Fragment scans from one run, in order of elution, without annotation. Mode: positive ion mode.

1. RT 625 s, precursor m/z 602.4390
Tall (above 25% of base peak):
207.0642, 225.0745, 490.3123, 602.4401
Medium (5-25%):
161.0601, 208.0718, 226.0773, 263.1225, 281.1373, 493.2763

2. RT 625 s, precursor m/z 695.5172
Tall (above 25% of base peak):
256.1302, 320.1502, 321.1539
Medium (5-25%):
97.0630, 246.1483, 274.1478, 284.1188, 302.1363, 338.1640, 692.5058

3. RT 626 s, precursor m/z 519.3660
Tall (above 25% of base peak):
407.2437, 519.3661
Medium (5-25%):
104.0066, 104.1039, 190.0078, 208.1272, 277.1255, 295.1212, 307.1100, 408.2442

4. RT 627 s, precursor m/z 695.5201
Tall (above 25% of base peak):
320.1501
Medium (5-25%):
246.1481, 256.1321, 274.1458, 293.1619, 302.1411, 321.1513, 376.2109, 394.2224, 692.4892

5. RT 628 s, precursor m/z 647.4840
Tall (above 25% of base peak):
645.4681, 647.4848
Medium (5-25%):
139.1135, 207.1071, 211.8543, 264.2684, 333.2000, 335.2157, 589.4828, 617.5939

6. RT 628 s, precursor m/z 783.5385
Tall (above 25% of base peak):
87.0402, 117.0903, 159.1410, 184.0709, 200.1205, 203.1274, 233.1749, 261.1680, 319.2049, 346.1624

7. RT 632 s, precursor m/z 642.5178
Tall (above 25% of base peak):
181.0446, 209.0777, 235.0589, 253.0685, 313.2745, 507.4032, 508.4039
Medium (5-25%):
181.0823, 207.0643, 254.0727

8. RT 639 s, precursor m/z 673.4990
Tall (above 25% of base peak):
119.0839, 673.4984
Medium (5-25%):
112.0841, 115.0521, 335.2159, 337.2337, 489.3564, 547.3827, 617.4981, 671.4828

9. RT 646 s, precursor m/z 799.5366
Tall (above 25% of base peak):
184.0697, 195.0082, 206.8921, 799.5312
Medium (5-25%):
81.0095, 267.9720, 413.3158, 521.2964, 522.3132, 745.4686

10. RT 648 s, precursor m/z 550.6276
Tall (above 25% of base peak):
550.6293
Medium (5-25%):
90.9765, 96.0959, 109.0991, 155.1770, 165.1253, 166.0974, 239.1405, 324.2859, 455.8067

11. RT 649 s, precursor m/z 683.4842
Tall (above 25% of base peak):
249.1355, 615.4937, 616.4995, 617.5060, 618.5150
Medium (5-25%):
90.9728, 133.0879, 175.1356, 195.1024, 283.2604

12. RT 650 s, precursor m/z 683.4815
Tall (above 25% of base peak):
615.4972, 616.4990, 617.5014, 618.5215
Medium (5-25%):
87.0420, 301.2128, 392.2646, 465.3426, 480.4235, 616.5793

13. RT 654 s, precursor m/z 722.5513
Tall (above 25% of base peak):
392.2060, 722.5505
Medium (5-25%):
184.0712, 309.3376, 335.2046, 344.2323, 420.2845, 464.2750, 559.5023, 719.5748

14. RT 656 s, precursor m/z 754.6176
Tall (above 25% of base peak):
146.9799, 175.1221, 181.0491, 184.0715, 209.0790, 253.0707, 323.1086, 389.3042, 617.5010, 695.4582

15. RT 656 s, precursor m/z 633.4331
Tall (above 25% of base peak):
87.0474, 167.0621, 183.1460, 191.0774, 202.1308, 241.0680, 309.2784, 337.2709, 521.3086, 633.4267

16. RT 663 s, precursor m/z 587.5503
Tall (above 25% of base peak):
587.5493
Medium (5-25%):
109.0973, 113.0949, 133.1051, 232.0351, 233.0294, 355.2862, 447.3888, 521.3786, 572.3165

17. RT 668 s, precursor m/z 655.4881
Tall (above 25% of base peak):
655.4882
Medium (5-25%):
163.0748, 235.0687, 239.8103, 256.1677, 261.2097, 294.2392, 381.2747, 477.3055, 549.4811

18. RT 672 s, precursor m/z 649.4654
Tall (above 25% of base peak):
213.0752, 535.3198, 647.4507, 649.4641
Medium (5-25%):
212.0602, 214.0798, 277.2076, 337.2696, 423.1971, 589.4500

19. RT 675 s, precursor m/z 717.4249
Tall (above 25% of base peak):
497.2796, 498.2795, 717.4276
Medium (5-25%):
124.0825, 128.9545, 165.0965, 193.1566, 211.0479, 441.2160, 476.3017

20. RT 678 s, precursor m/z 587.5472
Tall (above 25% of base peak):
587.5469
Medium (5-25%):
148.0182, 213.0044, 215.1713, 231.1058, 252.2006, 265.1416, 281.2928, 313.2681, 571.4023

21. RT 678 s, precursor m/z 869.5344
Tall (above 25% of base peak):
87.0426, 200.1196, 203.1273, 233.1652, 261.1671, 475.2867, 801.5435, 801.6441, 802.5536
Medium (5-25%):
175.1342

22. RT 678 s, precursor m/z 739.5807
Tall (above 25% of base peak):
184.0706, 205.0859, 251.0897, 262.1452, 269.1026, 306.2802, 308.1475, 309.1513, 615.4946
Medium (5-25%):
271.1145

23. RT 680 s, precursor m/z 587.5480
Tall (above 25% of base peak):
587.5452
Medium (5-25%):
87.0437, 121.0979, 164.0873, 165.9181, 178.1684, 261.1591, 311.2590, 313.2775, 443.2975

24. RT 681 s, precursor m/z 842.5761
Tall (above 25% of base peak):
261.1701, 616.4967, 842.5746
Medium (5-25%):
161.1065, 226.9456, 257.1656, 346.1636, 347.1681, 365.1800, 615.4956

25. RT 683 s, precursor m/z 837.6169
Tall (above 25% of base peak):
346.1640, 347.1690, 364.1743
Medium (5-25%):
80.9433, 162.9056, 296.1244, 318.1743, 365.1777, 615.4857, 837.6161

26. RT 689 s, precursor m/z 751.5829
Tall (above 25% of base peak):
320.1502
Medium (5-25%):
274.1466, 302.1394, 321.1544, 338.1587, 450.2861, 688.5029, 709.3851, 711.3740, 749.5302

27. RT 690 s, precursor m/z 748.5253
Tall (above 25% of base peak):
320.1497, 338.1620, 748.5349
Medium (5-25%):
124.0825, 184.0718, 251.0911, 302.1354, 688.5186, 709.3856, 711.3848

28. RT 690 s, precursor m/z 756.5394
Tall (above 25% of base peak):
320.1482, 756.5380
Medium (5-25%):
146.9811, 184.0730, 253.0693, 274.1467, 321.1480, 322.1499, 641.5065, 644.4128

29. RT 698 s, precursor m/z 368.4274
Tall (above 25% of base peak):
368.4263
Medium (5-25%):
163.0992, 175.0733, 184.8865, 202.1632, 269.1233, 324.3321, 324.3576, 325.3304, 332.2329

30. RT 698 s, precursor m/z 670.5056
Tall (above 25% of base peak):
670.5020
Medium (5-25%):
175.1311, 177.0859, 188.1470, 276.1264, 282.2589, 311.3218, 428.2662, 446.2616, 668.5543

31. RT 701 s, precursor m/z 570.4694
Tall (above 25% of base peak):
181.0470
Medium (5-25%):
109.0650, 137.0558, 153.0556, 182.0508, 183.0577, 199.0611, 200.0735, 253.1836, 312.3105

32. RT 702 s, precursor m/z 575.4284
Tall (above 25% of base peak):
463.3021, 575.4288
Medium (5-25%):
87.0402, 123.1191, 137.0907, 182.0504, 351.1754, 352.1848, 413.9509, 464.3077

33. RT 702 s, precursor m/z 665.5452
Tall (above 25% of base peak):
204.1382, 250.1442, 276.1244
Medium (5-25%):
121.0637, 174.1275, 177.1275, 198.1268, 248.1264, 277.1221, 663.4816

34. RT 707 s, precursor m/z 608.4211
Tall (above 25% of base peak):
608.4223
Medium (5-25%):
123.1143, 191.7821, 226.9479, 263.1779, 314.3057, 336.6669, 356.0619, 368.6585, 605.4734

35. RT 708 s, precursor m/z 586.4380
Tall (above 25% of base peak):
418.2527, 474.3143, 475.3165, 530.3814
Medium (5-25%):
147.1155, 245.0984, 362.1880, 419.2536, 531.3721, 586.4340

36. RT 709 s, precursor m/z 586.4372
Tall (above 25% of base peak):
418.2484, 474.3127, 475.3210, 530.3753
Medium (5-25%):
144.9194, 158.9584, 324.2102, 419.2559, 474.2465, 531.3726

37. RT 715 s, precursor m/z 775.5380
Tall (above 25% of base peak):
184.0713, 285.0962, 773.5795, 775.5311
Medium (5-25%):
124.0805, 307.0771, 605.4714, 606.4879, 637.4801, 771.5543

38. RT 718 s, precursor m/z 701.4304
Tall (above 25% of base peak):
645.3693, 646.3687
Medium (5-25%):
157.1124, 173.1212, 184.0696, 228.1527, 312.2895, 337.2701, 339.2958, 498.2813

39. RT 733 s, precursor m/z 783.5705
Tall (above 25% of base peak):
184.0711, 279.0844, 783.5679
Medium (5-25%):
146.9801, 167.9884, 185.0707, 226.9544, 509.3923, 577.5256, 780.5467

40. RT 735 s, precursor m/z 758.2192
Tall (above 25% of base peak):
184.0728
Medium (5-25%):
107.9975, 226.9520, 299.0607, 341.0067, 342.0207, 429.0850, 633.5148, 635.5220, 756.5485

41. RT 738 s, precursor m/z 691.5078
Tall (above 25% of base peak):
216.9234, 633.5019, 634.5060, 689.5016, 691.5099
Medium (5-25%):
162.0495, 234.0231, 316.1485, 379.0829, 579.3841

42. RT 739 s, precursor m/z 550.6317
Tall (above 25% of base peak):
550.6337
Medium (5-25%):
158.0159, 158.9644, 203.1278, 217.0835, 254.2451, 297.3042, 323.1320, 377.0343, 414.9675

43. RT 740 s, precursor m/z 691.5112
Tall (above 25% of base peak):
633.5007, 689.5000, 691.5156
Medium (5-25%):
156.9832, 193.0841, 226.9531, 295.1366, 350.2391, 579.3842, 605.4990

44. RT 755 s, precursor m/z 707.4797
Tall (above 25% of base peak):
639.4951, 640.4940
Medium (5-25%):
101.0652, 104.0711, 184.0685, 230.1725, 233.0210, 549.5843, 641.5012, 705.5249

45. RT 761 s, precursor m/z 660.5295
Tall (above 25% of base peak):
87.0468, 660.5297
Medium (5-25%):
80.9705, 117.0875, 197.1914, 203.1283, 233.0242, 265.2502, 323.1792, 388.2572

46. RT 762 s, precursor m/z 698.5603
Tall (above 25% of base peak):
181.0488, 207.0622, 209.0796, 253.0725, 254.0740, 309.1332, 633.5095
Medium (5-25%):
163.0721, 235.0617, 560.5090

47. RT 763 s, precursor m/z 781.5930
Tall (above 25% of base peak):
146.9827, 184.0727, 297.0923, 353.1585
Medium (5-25%):
203.1282, 279.0844, 409.2252, 597.4799, 601.5257, 781.5960

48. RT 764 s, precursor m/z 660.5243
Tall (above 25% of base peak):
145.0918, 168.1043, 226.0029, 398.0095, 495.4043, 560.1207, 592.5109, 657.1758, 657.5140, 660.5272

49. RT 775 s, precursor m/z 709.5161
Tall (above 25% of base peak):
495.2659, 496.2688, 551.3341, 552.3322, 607.3909, 608.3988, 639.4933, 640.4987, 663.4550, 664.4589

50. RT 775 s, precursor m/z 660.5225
Tall (above 25% of base peak):
495.2682, 496.2697, 551.3271, 591.4952, 592.5046, 607.3925, 660.5323
Medium (5-25%):
321.2417, 440.2071, 552.3287

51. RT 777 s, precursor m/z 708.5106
Tall (above 25% of base peak):
495.2673, 551.3260, 552.3350, 607.3909, 608.3947, 639.4944, 663.4489, 664.4590
Medium (5-25%):
607.4703, 640.4994

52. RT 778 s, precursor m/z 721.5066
Tall (above 25% of base peak):
685.4345
Medium (5-25%):
184.0711, 551.3267, 591.4952, 592.4993, 607.3958, 608.3975, 663.4593, 664.4539, 685.5154

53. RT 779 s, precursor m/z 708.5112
Tall (above 25% of base peak):
495.2641, 551.3284, 552.3315, 607.3908, 608.3929, 663.4524
Medium (5-25%):
439.2044, 609.4002, 664.4559, 665.4655

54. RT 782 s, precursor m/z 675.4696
Tall (above 25% of base peak):
495.2686, 551.3301, 607.3893
Medium (5-25%):
266.2989, 439.2001, 496.2610, 608.3950, 618.5833, 619.5197, 663.4532

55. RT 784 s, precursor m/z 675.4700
Tall (above 25% of base peak):
495.2666, 551.3291, 607.3895, 663.4485
Medium (5-25%):
151.1599, 255.2251, 419.2703, 505.3259, 607.4788, 608.3799

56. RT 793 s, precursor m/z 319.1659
Tall (above 25% of base peak):
213.1114, 237.1168, 319.1656
Medium (5-25%):
131.0627, 146.0493, 167.0831, 174.0962, 238.1070, 277.1368, 278.1403

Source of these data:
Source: Homo sapiens
Mass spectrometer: maXis
Time: day -80
Method: maXis
Clinical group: non-cystic fibrosis
Material: sputum
Title: Rapid Response non-CF1
Accession: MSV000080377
